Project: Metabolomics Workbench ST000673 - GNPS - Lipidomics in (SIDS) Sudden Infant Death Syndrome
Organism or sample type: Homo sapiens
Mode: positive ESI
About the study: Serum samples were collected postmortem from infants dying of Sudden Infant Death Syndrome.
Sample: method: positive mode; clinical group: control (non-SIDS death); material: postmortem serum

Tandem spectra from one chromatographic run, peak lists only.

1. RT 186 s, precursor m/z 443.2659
# MAJOR (above 20% of base peak)
323.2252	443.2648	383.2472	309.2080

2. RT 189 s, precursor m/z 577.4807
# MAJOR (above 20% of base peak)
577.4775	559.4711
# MODERATE (5-20%)
405.3757	541.4621	523.4465	463.3785
# MINOR (below 5%)
435.3490	391.3590	477.3918	419.3835

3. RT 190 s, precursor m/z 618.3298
# MAJOR (above 20% of base peak)
618.3270
# MODERATE (5-20%)
559.1693
# MINOR (below 5%)
500.1609	583.4280	558.1620	219.1698	88.1121

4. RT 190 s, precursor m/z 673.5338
# MAJOR (above 20% of base peak)
329.2425	673.5350
# MODERATE (5-20%)
367.2837
# MINOR (below 5%)
389.2621	613.5039

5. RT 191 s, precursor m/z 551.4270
# MAJOR (above 20% of base peak)
551.4261	533.4524
# MODERATE (5-20%)
515.4412
# MINOR (below 5%)
497.4341	487.4565	534.2837	415.3501	417.3724	497.4221	207.0729	533.4251	513.8044	435.3636	373.3063	367.2849	492.2435

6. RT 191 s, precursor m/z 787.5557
# MAJOR (above 20% of base peak)
787.5585	443.2658	727.5348
# MODERATE (5-20%)
309.2100	653.4964	667.5215	401.2588
# MINOR (below 5%)
383.2491	635.4853	503.1977	184.0747

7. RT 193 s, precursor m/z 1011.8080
# MAJOR (above 20% of base peak)
1011.8057	667.5165
# MODERATE (5-20%)
727.5348
# MINOR (below 5%)
309.2093

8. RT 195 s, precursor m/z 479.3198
# MAJOR (above 20% of base peak)
479.3245	88.1133
# MODERATE (5-20%)
59.0636	309.2097	443.2674	89.1170	419.2203
# MINOR (below 5%)
461.3932	88.0772	443.2051	383.2389	441.1935

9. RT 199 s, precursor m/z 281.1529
# MAJOR (above 20% of base peak)
281.1527	251.1069
# MODERATE (5-20%)
265.1218	266.1281
# MINOR (below 5%)
239.1499

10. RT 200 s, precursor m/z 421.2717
# MAJOR (above 20% of base peak)
421.2713	169.0244	113.0000
# MODERATE (5-20%)
386.3349	404.3473	403.3593	314.9532	253.2547
# MINOR (below 5%)
219.1240	368.3397	321.1483	146.9759	143.1523

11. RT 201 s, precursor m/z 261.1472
# MAJOR (above 20% of base peak)
98.9763	158.9957	140.0041	201.0214
# MODERATE (5-20%)
99.9771	201.0584	201.0338	220.0562	141.0096	160.0028	219.1207	244.1189	100.0265	244.1557	54.9875	204.1133	220.0265	200.0149
# MINOR (below 5%)
168.0727	145.0963

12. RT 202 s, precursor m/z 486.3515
# MAJOR (above 20% of base peak)
486.3531	88.1140	325.2253
# MODERATE (5-20%)
451.3874	469.4252	445.2693	399.2564	426.3184	426.0437
# MINOR (below 5%)
100.1077	123.0799	123.1202	469.1867	151.1530	281.2449

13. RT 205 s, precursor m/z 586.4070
# MAJOR (above 20% of base peak)
569.3842	586.4114
# MODERATE (5-20%)
119.0866	135.0822
# MINOR (below 5%)
289.2525

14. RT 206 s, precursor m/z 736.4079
# MAJOR (above 20% of base peak)
618.1822	736.3991	617.1738	637.3335
# MODERATE (5-20%)
676.2487	676.2158	676.1253	640.1712	607.3006	184.0707	616.1837	640.1442	632.1726
# MINOR (below 5%)
391.2902	607.3998	100.1170

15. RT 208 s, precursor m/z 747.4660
# MAJOR (above 20% of base peak)
747.4658	618.3148	674.3823	506.1916	730.4488
# MODERATE (5-20%)
177.0905	562.2347	674.4092	562.2754	730.4267	276.1034	382.1431	178.0901	562.2557
# MINOR (below 5%)
438.1992	614.1917	548.3125

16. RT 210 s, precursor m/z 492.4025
# MAJOR (above 20% of base peak)
102.1286	492.4027	475.2971	363.1728	419.2348
# MODERATE (5-20%)
307.1081	433.2742	251.0452
# MINOR (below 5%)
101.1110	163.0138

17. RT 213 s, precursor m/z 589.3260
# MAJOR (above 20% of base peak)
589.3268
# MODERATE (5-20%)
59.0637	572.3334	413.2522
# MINOR (below 5%)
465.2505	554.4394	551.4308	527.2646	101.1091	119.0795	100.1089	199.1428

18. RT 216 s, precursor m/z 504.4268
# MAJOR (above 20% of base peak)
428.3651	504.4245	446.3744
# MODERATE (5-20%)
469.3503	313.2724	165.0913	353.2122
# MINOR (below 5%)
88.1134

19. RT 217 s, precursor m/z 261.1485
# MAJOR (above 20% of base peak)
98.9748	158.9978	200.0246	140.0001	201.0342	159.0280	99.9778
# MODERATE (5-20%)
160.0013	141.0046	160.0362	220.1045	201.0682	226.1799	177.0744	160.0127	244.1938	220.0490
# MINOR (below 5%)
113.0599

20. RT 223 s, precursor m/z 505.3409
# MAJOR (above 20% of base peak)
505.3378
# MODERATE (5-20%)
59.0628	447.3854	133.0657	488.2762	463.2594
# MINOR (below 5%)
487.4244	337.2198	134.0676	496.8694	338.2197

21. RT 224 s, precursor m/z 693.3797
# MAJOR (above 20% of base peak)
693.3805
# MODERATE (5-20%)
633.1754
# MINOR (below 5%)
573.1642	633.1595	676.4783	59.0648	59.0712

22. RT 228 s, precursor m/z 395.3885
# MAJOR (above 20% of base peak)
395.3853	378.3379	377.3314
# MODERATE (5-20%)
195.1228	378.2881	151.1458	137.1305	152.0316	59.0641	95.0849	123.1155	88.1143	312.1861	294.1717	293.1703	149.1336	336.1831	335.2469
# MINOR (below 5%)
83.0882	191.1823	127.0883	378.3212

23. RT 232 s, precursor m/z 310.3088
# MAJOR (above 20% of base peak)
310.3105
# MODERATE (5-20%)
293.1750
# MINOR (below 5%)
237.1113	72.0824	265.1797	101.0606	225.1968	166.1241	227.1755	251.1293	142.1214	250.1822	227.1448	183.1882

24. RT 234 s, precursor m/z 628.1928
# MAJOR (above 20% of base peak)
371.1005	355.0692	628.1945	445.1167	223.0620	266.9988
# MODERATE (5-20%)
341.0184	281.0508	429.0865	593.1559	297.0824	207.0324

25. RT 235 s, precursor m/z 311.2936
# MAJOR (above 20% of base peak)
294.1831	293.2019
# MODERATE (5-20%)
161.0928	147.1188	210.1666	168.1175	234.1885	83.0914	57.0739	85.1010	135.0796	226.1599	55.0634	88.1152
# MINOR (below 5%)
81.0723	224.1384

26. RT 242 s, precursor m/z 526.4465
# MAJOR (above 20% of base peak)
526.4388	491.4437	341.1820	473.4401	88.1150	509.4526	375.2531	133.0858
# MODERATE (5-20%)
327.2027	509.3893	323.1708	147.0623	413.2638	89.0624	207.1231	509.4772	133.0647	100.1105	177.1048	225.1858	136.0732	235.1150

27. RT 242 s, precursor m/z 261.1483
# MAJOR (above 20% of base peak)
98.9760	158.9969	99.9817	244.1993	160.0004	159.0371	160.0435
# MODERATE (5-20%)
202.1154	184.0917	226.1965	102.1278	140.0058	141.0049	59.0630
# MINOR (below 5%)
201.0183

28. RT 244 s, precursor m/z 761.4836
# MAJOR (above 20% of base peak)
761.4818	219.1740
# MODERATE (5-20%)
744.4555
# MINOR (below 5%)
179.1059	688.3953

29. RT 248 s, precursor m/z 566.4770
# MAJOR (above 20% of base peak)
566.4780	369.3509	88.1132
# MODERATE (5-20%)
479.3760	548.3727
# MINOR (below 5%)
531.4353	461.3589

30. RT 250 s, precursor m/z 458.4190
# MAJOR (above 20% of base peak)
88.1142	458.4182
# MODERATE (5-20%)
88.0752

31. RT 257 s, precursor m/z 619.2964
# MAJOR (above 20% of base peak)
619.2946
# MODERATE (5-20%)
321.2409
# MINOR (below 5%)
560.1689	589.2685	617.4318	117.0147	589.2817	563.2234	59.0633	589.3116	413.2749	583.4602	545.4428	533.2005	501.1515	617.3932	563.2458	499.1613	498.1653	437.2029	417.2066	407.1290

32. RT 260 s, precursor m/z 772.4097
# MAJOR (above 20% of base peak)
699.3183	755.3834	772.4095
# MODERATE (5-20%)
579.2629	643.2596
# MINOR (below 5%)
535.1973

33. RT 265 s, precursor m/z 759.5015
# MAJOR (above 20% of base peak)
759.5035	219.1733	184.0733
# MODERATE (5-20%)
742.4700	655.3846	699.3862	177.1282	185.0765	653.3696
# MINOR (below 5%)
686.4228	697.3829	715.3571	616.1835

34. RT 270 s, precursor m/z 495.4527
# MAJOR (above 20% of base peak)
413.2653	495.4514	436.3089
# MODERATE (5-20%)
59.0630	439.1404	225.0583	224.0541	376.2811	477.4615
# MINOR (below 5%)
223.0525	301.1331	361.3311

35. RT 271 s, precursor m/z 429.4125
# MAJOR (above 20% of base peak)
411.3820	109.1016	393.3721
# MODERATE (5-20%)
127.1115	67.0565
# MINOR (below 5%)
267.2690

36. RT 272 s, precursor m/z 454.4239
# MAJOR (above 20% of base peak)
413.2650	419.3874
# MODERATE (5-20%)
437.3940	454.4285
# MINOR (below 5%)
301.1411

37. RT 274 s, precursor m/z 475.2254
# MAJOR (above 20% of base peak)
419.1639	475.2253	418.1604
# MODERATE (5-20%)
417.1596	363.0987	362.1016
# MINOR (below 5%)
363.1836	147.0203

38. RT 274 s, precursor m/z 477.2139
# MAJOR (above 20% of base peak)
417.1596	335.1775	361.0967	279.1139
# MODERATE (5-20%)
271.2062	223.0515	305.0342	215.1427	477.2166
# MINOR (below 5%)
243.1749

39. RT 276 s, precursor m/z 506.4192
# MAJOR (above 20% of base peak)
506.4146	88.1144
# MODERATE (5-20%)
433.1586	377.0919	377.2016	489.2065	423.2035
# MINOR (below 5%)
471.2310	100.1114	88.0786

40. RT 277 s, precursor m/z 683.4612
# MAJOR (above 20% of base peak)
623.3163	683.4619	511.1882
# MODERATE (5-20%)
622.3132	510.1861	567.2496	663.2608	509.1799	643.2798	566.2496
# MINOR (below 5%)
621.3012	623.4215	662.8073

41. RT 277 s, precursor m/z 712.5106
# MAJOR (above 20% of base peak)
694.3655	621.3105	88.1151	89.1144	712.5076	627.4277	694.3462
# MODERATE (5-20%)
668.3274	644.2831	641.2915	509.1685	621.2880	622.2996	523.4703	454.1301
# MINOR (below 5%)
668.4368

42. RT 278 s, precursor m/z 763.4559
# MAJOR (above 20% of base peak)
143.1543	763.4511
# MODERATE (5-20%)
703.2993	143.1178	616.1757

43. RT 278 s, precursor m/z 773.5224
# MAJOR (above 20% of base peak)
773.5253	219.1742
# MODERATE (5-20%)
756.4892	191.1413	184.0717
# MINOR (below 5%)
153.1365	700.4310

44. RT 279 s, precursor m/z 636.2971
# MAJOR (above 20% of base peak)
621.3003	565.2400
# MODERATE (5-20%)
219.1759	522.9476	619.3108	619.5356	147.0983	565.2050

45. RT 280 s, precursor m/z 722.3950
# MAJOR (above 20% of base peak)
621.3090
# MODERATE (5-20%)
102.1285	509.1848	565.2485

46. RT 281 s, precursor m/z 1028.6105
# MAJOR (above 20% of base peak)
621.3092	638.3368
# MODERATE (5-20%)
1028.6127	565.2435	509.1849

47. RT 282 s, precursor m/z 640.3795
# MAJOR (above 20% of base peak)
623.3151	567.2543	511.1916
# MODERATE (5-20%)
510.1893	566.2517	455.1295	454.1272
# MINOR (below 5%)
622.3143	336.1815

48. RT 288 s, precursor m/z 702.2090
# MAJOR (above 20% of base peak)
702.2122	355.0703	371.0997	445.1187	429.0918	341.0204
# MODERATE (5-20%)
644.2929	281.0507	643.2805	266.9987	667.1694	223.0619	297.0821	643.3045
# MINOR (below 5%)
315.0949	517.2664	519.1471	617.2103	517.2927	73.0498

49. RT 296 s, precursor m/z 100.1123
# MAJOR (above 20% of base peak)
55.0574	100.1145	83.0873
# MINOR (below 5%)
59.0635

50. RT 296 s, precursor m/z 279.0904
# MAJOR (above 20% of base peak)
279.0921	149.0226	201.0465	158.9966
# MODERATE (5-20%)
98.9755	88.1141	219.0519	159.0336
# MINOR (below 5%)
205.0858	173.0499	219.0168	121.0295	77.0396

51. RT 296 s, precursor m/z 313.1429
# MAJOR (above 20% of base peak)
149.0240	91.0554	205.0835
# MODERATE (5-20%)
239.0742	121.0284
# MINOR (below 5%)
228.1705	98.9744	212.1310

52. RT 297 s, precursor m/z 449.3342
# MAJOR (above 20% of base peak)
449.3405	59.0633
# MODERATE (5-20%)
350.3426	431.4037	366.1707
# MINOR (below 5%)
366.2396

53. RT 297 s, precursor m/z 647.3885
# MAJOR (above 20% of base peak)
647.3895
# MODERATE (5-20%)
184.0783	449.1966
# MINOR (below 5%)
243.0167	417.1657	413.2817	184.0694

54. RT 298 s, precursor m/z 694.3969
# MAJOR (above 20% of base peak)
694.3984	579.5329
# MODERATE (5-20%)
74.0980
# MINOR (below 5%)
616.1697

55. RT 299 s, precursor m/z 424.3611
# MAJOR (above 20% of base peak)
424.3616	239.1489	407.3383
# MODERATE (5-20%)
133.0854	89.0617	407.4014
# MINOR (below 5%)
325.2852	177.1134

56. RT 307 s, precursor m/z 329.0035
# MAJOR (above 20% of base peak)
329.0084	98.9844	252.9937	250.9983	174.9951	176.9904
# MODERATE (5-20%)
174.9860	270.1505	269.1949	268.9587	88.1138	312.1663
# MINOR (below 5%)
162.9314	59.0603

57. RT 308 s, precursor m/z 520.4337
# MAJOR (above 20% of base peak)
520.4368	88.1134
# MODERATE (5-20%)
351.2881	503.3059
# MINOR (below 5%)
503.3787

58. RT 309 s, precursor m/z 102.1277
# MAJOR (above 20% of base peak)
102.1296	60.0485
# MODERATE (5-20%)
60.0848	58.0689	74.1000

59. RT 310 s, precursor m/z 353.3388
# MAJOR (above 20% of base peak)
336.2392	57.0756	236.2039	127.0913	280.1077
# MODERATE (5-20%)
69.0707	280.0958	69.0776	127.0825

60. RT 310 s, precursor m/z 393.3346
# MAJOR (above 20% of base peak)
150.0274	149.0253	151.0306
# MODERATE (5-20%)
167.0354	281.1612	169.0396	168.0298	351.2193	137.1364	208.0752

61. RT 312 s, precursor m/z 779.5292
# MAJOR (above 20% of base peak)
697.5223	779.5211	638.4498
# MODERATE (5-20%)
617.1771	514.4575	748.4940
# MINOR (below 5%)
719.2463	717.4913

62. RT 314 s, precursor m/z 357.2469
# MAJOR (above 20% of base peak)
348.2470	162.9445	222.0159	340.3583	236.2383	254.1386
# MODERATE (5-20%)
240.0341	225.1214	118.9213	166.0672	256.9713	88.1108	136.9358	234.9001	340.2031	121.0626	102.1290	209.0777	93.0633

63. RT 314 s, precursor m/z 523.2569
# MAJOR (above 20% of base peak)
523.2578	159.0800
# MODERATE (5-20%)
159.0208	215.0812	107.0490
# MINOR (below 5%)
131.0841	253.1225	144.0560	141.0701	131.0482	117.0706	145.0652
